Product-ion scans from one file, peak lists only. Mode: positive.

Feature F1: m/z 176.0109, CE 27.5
**Other peaks** 70.415,70.419,133.025
**Main peaks** 132.021,176.011

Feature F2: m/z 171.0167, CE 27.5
**Other peaks** 115.309,80.052,117.784,70.688
**Main peaks** 69.690,159.062

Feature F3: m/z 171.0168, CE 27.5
**Main peaks** 70.635,70.639,171.017,98.214,140.074,118.942,93.565,72.333,85.544,102.240

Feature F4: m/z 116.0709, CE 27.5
**Other peaks** 116.071
**Main peaks** 70.066

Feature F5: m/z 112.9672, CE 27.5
**Other peaks** 89.951,95.050,71.050,72.938,112.967,57.034,70.030,95.013,67.019,85.066,69.034,96.009,90.001,90.948,85.029,65.040
**Main peaks** 71.941,67.055

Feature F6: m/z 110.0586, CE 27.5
**Other peaks** 74.998,110.060,78.038,82.014,72.045,96.048,87.004,71.941,69.035,65.993,82.066,71.030,84.004,73.053,101.025,82.038
**Main peaks** 87.043,100.025

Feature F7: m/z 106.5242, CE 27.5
**Other peaks** 100.025,82.014,88.040,60.082,70.030,61.049,103.024,85.029,61.085,85.014,101.026,83.016,56.966,104.022,53.003,71.014,95.016
**Main peaks** 60.045

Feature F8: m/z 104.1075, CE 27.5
**Other peaks** 58.066,87.045,59.074,69.034,86.061
**Main peaks** 104.108,60.082

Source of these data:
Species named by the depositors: Coffea arabica
Acquired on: Q Exactive
Project: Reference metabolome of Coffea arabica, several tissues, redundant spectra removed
